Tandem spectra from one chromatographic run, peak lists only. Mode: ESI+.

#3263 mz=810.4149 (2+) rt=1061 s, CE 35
HIGH (over 30%): 679.867 680.485 736.371 737.001 801.753 802.519. MID (10 to 30%): 666.558 723.305 788.220 1065.443 1164.481 1165.510 1221.520. LOW (up to 10%): 308.282 665.809 722.516 789.096 793.520 994.469 1066.494 1166.511 1222.512.

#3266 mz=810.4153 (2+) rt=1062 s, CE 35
HIGH (over 30%): 680.104 736.764. MID (10 to 30%): 666.176 801.787 1164.476 1165.497. LOW (up to 10%): 681.173 722.403 723.105 728.012 736.058 738.015 787.851 788.608 793.621 802.518 994.452 1065.464 1066.485 1166.524 1221.524 1222.574.

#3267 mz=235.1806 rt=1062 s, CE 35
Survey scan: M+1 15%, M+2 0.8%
HIGH (over 30%): 85.996. LOW (up to 10%): 87.037.

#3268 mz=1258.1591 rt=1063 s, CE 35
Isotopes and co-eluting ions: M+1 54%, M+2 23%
HIGH (over 30%): 461.089 958.931 1087.831 1128.702. MID (10 to 30%): 479.036 940.935 1013.079 1069.955. LOW (up to 10%): 432.999 856.048 883.857 922.975 966.991 994.941 1012.438 1025.855 1183.022 1239.789.

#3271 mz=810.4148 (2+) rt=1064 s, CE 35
HIGH (over 30%): 679.843 680.586 736.317 737.032 801.937 1164.446. MID (10 to 30%): 665.786 666.574 722.368 723.110 787.854 788.534 793.197 1065.423 1165.503 1221.520. LOW (up to 10%): 727.807 738.114 994.381 1066.448 1166.484 1222.552.

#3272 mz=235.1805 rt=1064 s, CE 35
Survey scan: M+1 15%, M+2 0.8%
HIGH (over 30%): 86.069. LOW (up to 10%): 87.090.

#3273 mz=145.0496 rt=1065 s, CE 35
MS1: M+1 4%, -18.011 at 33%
HIGH (over 30%): 126.998. MID (10 to 30%): 99.005. LOW (up to 10%): 74.960 84.965 96.959 104.055 117.041.

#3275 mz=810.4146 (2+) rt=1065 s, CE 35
HIGH (over 30%): 679.827 680.494 736.333 737.075. MID (10 to 30%): 665.971 722.644 788.092 801.761 1065.373 1164.448 1165.494 1221.519. LOW (up to 10%): 666.732 681.452 723.510 727.601 737.989 793.058 994.330 1066.401 1166.537 1222.560.

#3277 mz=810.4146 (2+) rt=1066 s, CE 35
HIGH (over 30%): 680.495 736.609 801.945. MID (10 to 30%): 666.187 679.800 737.608 788.154 1164.497 1165.470. LOW (up to 10%): 681.542 722.293 722.925 727.783 788.890 793.151 794.039 994.364 1065.440 1066.427 1166.590 1221.540 1222.482.

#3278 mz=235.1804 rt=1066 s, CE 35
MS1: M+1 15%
HIGH (over 30%): 86.066. LOW (up to 10%): 87.094.

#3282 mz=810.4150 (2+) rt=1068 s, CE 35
HIGH (over 30%): 680.058 736.349 737.224 801.738 1164.455. MID (10 to 30%): 666.110 681.070 722.390 723.263 788.035 1065.452 1165.507 1221.547. LOW (up to 10%): 308.276 728.480 789.007 793.561 802.570 994.459 1066.496 1166.482 1222.544.

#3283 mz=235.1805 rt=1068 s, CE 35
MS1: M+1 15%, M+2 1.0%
HIGH (over 30%): 86.045. LOW (up to 10%): 87.030.

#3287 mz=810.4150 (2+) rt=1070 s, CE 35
HIGH (over 30%): 679.762 680.532 736.278 736.940 737.634 801.813 1164.472. MID (10 to 30%): 666.054 722.511 787.814 788.709 793.668 802.542 1065.449 1165.492 1221.454. LOW (up to 10%): 667.036 681.348 994.468 1066.420 1166.406 1222.487.

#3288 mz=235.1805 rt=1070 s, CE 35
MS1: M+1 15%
HIGH (over 30%): 86.036. LOW (up to 10%): 87.103.

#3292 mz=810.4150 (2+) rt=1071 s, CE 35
HIGH (over 30%): 679.873 736.603. MID (10 to 30%): 666.052 680.630 737.481 801.799 1164.471 1165.499. LOW (up to 10%): 667.082 722.366 723.249 728.127 787.846 788.622 793.445 802.681 994.461 1065.425 1066.446 1166.407 1221.475 1222.566.

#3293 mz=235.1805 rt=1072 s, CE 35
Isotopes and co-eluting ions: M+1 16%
HIGH (over 30%): 86.037. LOW (up to 10%): 87.061.

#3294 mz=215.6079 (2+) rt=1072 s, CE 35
HIGH (over 30%): 187.591 207.126. MID (10 to 30%): 168.967 178.930 182.123 197.035 249.105 319.187 357.072 413.139. LOW (up to 10%): 95.026 130.976 136.154 156.086 164.510 165.211 169.698 185.116 192.866 194.648 232.032 374.238.

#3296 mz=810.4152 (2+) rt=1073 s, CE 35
HIGH (over 30%): 679.833 680.478 736.341 737.007. MID (10 to 30%): 665.870 666.597 722.632 788.071 801.709 1065.460 1164.377 1165.408 1221.490. LOW (up to 10%): 727.691 737.973 788.971 793.085 794.043 994.309 1066.432 1166.562 1222.547.

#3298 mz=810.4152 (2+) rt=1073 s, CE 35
HIGH (over 30%): 680.062 736.292 737.111 801.783. MID (10 to 30%): 666.094 681.058 722.643 788.095 802.476 1065.379 1164.453 1165.553 1221.497. LOW (up to 10%): 666.958 727.796 788.936 793.352 794.053 994.374 1066.382 1166.482 1222.520.

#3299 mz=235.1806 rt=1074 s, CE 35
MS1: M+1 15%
HIGH (over 30%): 86.063. LOW (up to 10%): 87.095.

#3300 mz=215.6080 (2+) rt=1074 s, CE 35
HIGH (over 30%): 187.467 196.990 207.117. MID (10 to 30%): 169.079 179.123 182.086 249.210 319.115 357.148 413.175. LOW (up to 10%): 95.124 131.014 136.077 142.961 156.115 164.825 171.044 178.450 185.070 192.808 232.120 374.198.

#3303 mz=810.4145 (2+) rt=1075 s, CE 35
HIGH (over 30%): 679.846 680.535 736.313 737.016. MID (10 to 30%): 666.080 722.651 788.073 801.740 1065.377 1164.388 1165.438 1221.449. LOW (up to 10%): 681.529 727.671 738.111 788.907 793.063 793.972 994.412 1066.335 1166.492 1222.569.

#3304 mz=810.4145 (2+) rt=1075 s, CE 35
HIGH (over 30%): 680.050 736.645. MID (10 to 30%): 666.097 737.498 788.077 801.802 1164.428 1165.519. LOW (up to 10%): 680.959 722.395 723.103 738.244 789.121 793.211 793.986 802.590 994.400 1065.409 1066.461 1166.537 1221.444 1222.514.

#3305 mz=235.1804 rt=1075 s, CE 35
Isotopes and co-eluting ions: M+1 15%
HIGH (over 30%): 86.031. LOW (up to 10%): 87.004.

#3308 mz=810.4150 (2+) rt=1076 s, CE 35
HIGH (over 30%): 679.880 736.583. MID (10 to 30%): 666.055 680.554 722.814 737.581 788.042 801.721 1164.482 1165.538. LOW (up to 10%): 681.458 727.701 789.015 793.223 794.137 802.491 994.376 1065.442 1066.456 1166.485 1221.478 1222.481.

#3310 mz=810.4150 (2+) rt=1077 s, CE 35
HIGH (over 30%): 680.055 736.292 737.101 801.805 1164.428. MID (10 to 30%): 666.058 681.172 722.593 788.093 1065.478 1165.467 1221.518. LOW (up to 10%): 666.992 723.610 727.669 793.191 793.923 802.567 994.383 1066.409 1166.508 1222.540.

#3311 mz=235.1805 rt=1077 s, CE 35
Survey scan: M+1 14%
HIGH (over 30%): 86.035. LOW (up to 10%): 87.061.

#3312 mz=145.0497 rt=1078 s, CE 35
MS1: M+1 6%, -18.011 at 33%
HIGH (over 30%): 126.984. MID (10 to 30%): 74.957 98.999 103.963. LOW (up to 10%): 85.014 96.984 116.985.

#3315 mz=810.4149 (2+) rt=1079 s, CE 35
HIGH (over 30%): 680.058 736.593. MID (10 to 30%): 722.636 737.393 788.102 801.797 1164.492 1165.457. LOW (up to 10%): 665.808 666.556 680.912 727.689 738.009 788.981 793.534 802.550 994.456 1065.433 1066.512 1166.547 1221.451 1222.607.

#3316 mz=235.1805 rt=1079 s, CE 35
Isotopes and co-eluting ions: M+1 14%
HIGH (over 30%): 86.068. LOW (up to 10%): 87.024.

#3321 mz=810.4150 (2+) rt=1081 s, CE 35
HIGH (over 30%): 736.605. MID (10 to 30%): 679.847 680.558 722.685 737.539 801.975 1164.421 1165.503. LOW (up to 10%): 665.846 666.524 681.466 728.148 787.829 788.579 793.188 801.375 994.358 1065.386 1066.496 1166.510 1221.408 1222.556.

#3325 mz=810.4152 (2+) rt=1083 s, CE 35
HIGH (over 30%): 679.796 680.498 736.415 737.115 802.186. MID (10 to 30%): 666.107 722.380 723.174 787.796 788.427 801.479 1065.430 1164.501 1165.503 1221.469. LOW (up to 10%): 681.441 789.043 793.468 994.461 1066.453 1166.509 1222.560.

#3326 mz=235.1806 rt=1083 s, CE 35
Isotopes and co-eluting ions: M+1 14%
HIGH (over 30%): 86.058. LOW (up to 10%): 87.068.

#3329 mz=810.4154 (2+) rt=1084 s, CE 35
HIGH (over 30%): 680.109 736.345 737.133. MID (10 to 30%): 666.063 681.161 722.579 787.795 788.700 801.987 1065.417 1164.429 1165.578 1221.441. LOW (up to 10%): 667.232 723.601 728.043 793.207 794.085 994.444 1066.436 1222.485 1223.577.

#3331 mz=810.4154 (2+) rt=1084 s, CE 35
HIGH (over 30%): 679.840 680.476 736.406 737.078 802.053. MID (10 to 30%): 665.873 722.752 738.099 788.027 1065.440 1164.500 1165.487 1221.575. LOW (up to 10%): 666.546 681.519 789.164 793.271 801.387 994.477 1066.460 1166.466 1222.560.

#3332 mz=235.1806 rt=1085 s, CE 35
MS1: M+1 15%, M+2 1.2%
HIGH (over 30%): 86.027. LOW (up to 10%): 87.048.

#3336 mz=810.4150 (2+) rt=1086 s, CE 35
HIGH (over 30%): 736.588. MID (10 to 30%): 666.095 679.804 680.541 737.614 788.055 801.751 1164.422 1165.506. LOW (up to 10%): 666.976 722.418 723.055 727.997 789.027 793.093 802.559 994.581 1065.424 1066.449 1166.572 1221.453 1222.491.

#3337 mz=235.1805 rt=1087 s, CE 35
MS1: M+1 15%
HIGH (over 30%): 86.049. LOW (up to 10%): 87.096.

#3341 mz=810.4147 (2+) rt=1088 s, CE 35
HIGH (over 30%): 680.087 736.613. MID (10 to 30%): 737.637 788.613 801.885 1164.535. LOW (up to 10%): 308.251 665.797 666.564 681.039 722.403 723.055 727.762 787.806 793.512 994.472 1065.447 1066.494 1165.444 1166.396 1221.538 1222.699.

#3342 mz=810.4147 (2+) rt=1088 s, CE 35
HIGH (over 30%): 680.062 736.389 737.136 801.796. MID (10 to 30%): 665.836 666.562 681.148 722.389 723.060 787.867 788.530 1065.470 1164.461 1165.468 1221.479. LOW (up to 10%): 308.160 793.241 802.525 994.298 1066.523 1166.465 1222.529.

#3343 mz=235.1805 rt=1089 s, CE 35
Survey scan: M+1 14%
HIGH (over 30%): 86.064. LOW (up to 10%): 87.072.

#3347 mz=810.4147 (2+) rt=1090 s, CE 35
HIGH (over 30%): 680.090 736.600. MID (10 to 30%): 666.064 722.657 737.614 788.043 801.941 1164.401 1165.424. LOW (up to 10%): 308.299 680.959 723.594 728.217 793.414 794.043 994.317 995.479 1065.415 1066.395 1166.508 1221.509 1222.566.

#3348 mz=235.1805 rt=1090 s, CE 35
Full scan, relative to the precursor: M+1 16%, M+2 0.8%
HIGH (over 30%): 86.025. LOW (up to 10%): 87.062.

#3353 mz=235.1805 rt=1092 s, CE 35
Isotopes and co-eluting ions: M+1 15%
HIGH (over 30%): 86.051.

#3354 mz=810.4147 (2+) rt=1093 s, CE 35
HIGH (over 30%): 680.156 736.696 802.129. MID (10 to 30%): 666.132 681.027 723.028 737.502 788.712 1164.521 1165.508. LOW (up to 10%): 667.046 727.816 787.958 793.503 794.395 803.001 1065.506 1066.510 1166.471 1221.415 1222.418 1223.441.

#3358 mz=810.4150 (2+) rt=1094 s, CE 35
HIGH (over 30%): 679.846 736.580. MID (10 to 30%): 680.551 722.620 737.530 788.064 801.772 1164.517 1165.578. LOW (up to 10%): 665.866 666.529 681.553 723.613 727.743 788.986 792.853 793.475 1065.395 1066.483 1166.535 1221.469 1222.545.

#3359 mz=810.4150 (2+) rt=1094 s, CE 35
HIGH (over 30%): 736.574. MID (10 to 30%): 679.852 680.563 722.638 737.594 801.919 1164.468 1165.442. LOW (up to 10%): 665.814 666.586 681.541 723.635 787.828 788.539 793.098 794.088 994.367 1065.422 1066.435 1166.490 1221.539 1222.550.

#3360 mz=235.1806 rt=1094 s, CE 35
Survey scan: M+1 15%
HIGH (over 30%): 86.071 87.071. MID (10 to 30%): 166.073. LOW (up to 10%): 151.059.

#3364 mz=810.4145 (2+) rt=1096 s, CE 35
HIGH (over 30%): 680.018 736.554. MID (10 to 30%): 666.052 681.154 722.616 737.527 801.745 1164.480 1165.469. LOW (up to 10%): 666.921 723.611 728.076 787.809 788.513 793.579 802.456 994.382 1065.478 1066.477 1166.531 1221.493 1222.513.

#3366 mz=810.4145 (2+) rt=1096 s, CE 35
HIGH (over 30%): 679.930 680.605 736.382 737.008 801.847 802.520. MID (10 to 30%): 666.531 722.730 788.219 1065.466 1164.408 1165.467 1222.536. LOW (up to 10%): 665.819 728.511 788.972 793.616 994.293 995.371 1066.453 1166.476 1221.459.

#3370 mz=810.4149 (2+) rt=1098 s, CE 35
HIGH (over 30%): 680.069 736.386 737.041. MID (10 to 30%): 666.106 680.881 787.776 788.394 801.736 1065.474 1164.395 1165.473 1221.458. LOW (up to 10%): 681.540 722.356 723.095 738.069 789.075 793.399 994.316 1066.463 1166.535 1222.628.

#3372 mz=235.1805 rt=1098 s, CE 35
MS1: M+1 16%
HIGH (over 30%): 86.066 87.070. MID (10 to 30%): 166.059.

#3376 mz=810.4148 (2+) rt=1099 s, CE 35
HIGH (over 30%): 679.799 736.574. MID (10 to 30%): 680.494 722.663 737.477 788.179 802.139 1164.437 1165.475. LOW (up to 10%): 665.801 666.588 723.555 727.670 793.203 794.000 801.448 994.451 1065.443 1066.436 1166.477 1221.552 1222.657.

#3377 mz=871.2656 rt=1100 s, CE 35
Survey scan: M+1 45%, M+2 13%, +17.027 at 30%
HIGH (over 30%): 434.948 725.018. MID (10 to 30%): 289.087 417.079 437.031 452.910 555.104 563.039 572.946 579.082 581.067 583.023 700.988 718.932 724.409. LOW (up to 10%): 273.173 357.100 375.076 393.179 431.073 598.961 852.561.

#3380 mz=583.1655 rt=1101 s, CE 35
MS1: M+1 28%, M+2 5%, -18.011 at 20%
HIGH (over 30%): 547.061 565.084. LOW (up to 10%): 445.120 463.123 529.060.

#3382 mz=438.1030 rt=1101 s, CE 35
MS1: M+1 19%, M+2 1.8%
HIGH (over 30%): 268.055. MID (10 to 30%): 250.115. LOW (up to 10%): 269.120 420.094.

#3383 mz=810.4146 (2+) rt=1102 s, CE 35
HIGH (over 30%): 680.036 736.581. MID (10 to 30%): 666.137 680.997 722.491 737.564 788.124 801.737 1164.463 1165.466. LOW (up to 10%): 667.161 723.285 728.144 789.184 793.279 794.038 994.413 1065.408 1066.488 1166.524 1221.502 1222.568.

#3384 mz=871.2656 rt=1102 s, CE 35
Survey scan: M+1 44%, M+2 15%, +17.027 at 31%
HIGH (over 30%): 437.018 578.891 724.956. MID (10 to 30%): 289.137 375.164 417.063 434.903 453.082 555.024 572.978 580.626 598.810 700.985 719.089 724.337 852.838. LOW (up to 10%): 285.010 429.023 557.036 563.103 583.014 835.012.

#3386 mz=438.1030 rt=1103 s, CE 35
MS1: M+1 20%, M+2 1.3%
HIGH (over 30%): 268.081. MID (10 to 30%): 250.081. LOW (up to 10%): 269.098 420.103.

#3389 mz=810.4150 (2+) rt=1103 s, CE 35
HIGH (over 30%): 680.015 736.274 736.917 1164.399. MID (10 to 30%): 666.043 680.997 722.310 722.966 737.532 787.762 788.508 793.127 801.999 1065.428 1165.504 1221.519. LOW (up to 10%): 727.727 794.098 801.320 1066.363 1166.502 1222.477.

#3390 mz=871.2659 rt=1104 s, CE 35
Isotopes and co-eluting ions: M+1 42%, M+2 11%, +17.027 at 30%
HIGH (over 30%): 437.123 725.037. MID (10 to 30%): 416.928 435.146 453.142 555.088 573.130 578.968 583.016 701.016 718.910 852.995. LOW (up to 10%): 289.115 375.133 419.156 426.899 434.511 562.788 581.109 599.209 707.338 834.774.

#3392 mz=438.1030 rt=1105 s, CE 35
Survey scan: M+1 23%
HIGH (over 30%): 268.116. MID (10 to 30%): 250.050. LOW (up to 10%): 269.183 420.082.

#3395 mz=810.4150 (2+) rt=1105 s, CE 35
HIGH (over 30%): 679.884 680.523 736.297 737.090 1164.419. MID (10 to 30%): 666.088 722.346 723.033 787.800 788.586 802.019 1065.403 1165.462 1221.539. LOW (up to 10%): 681.428 727.687 793.207 801.385 994.380 1066.464 1166.552 1222.507.

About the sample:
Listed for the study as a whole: Jatropha curcas, blank sample
Instrument: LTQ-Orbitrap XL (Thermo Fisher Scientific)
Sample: dev stage: stage 3; tissue: fruit; organism: Jatropha curcas
Title: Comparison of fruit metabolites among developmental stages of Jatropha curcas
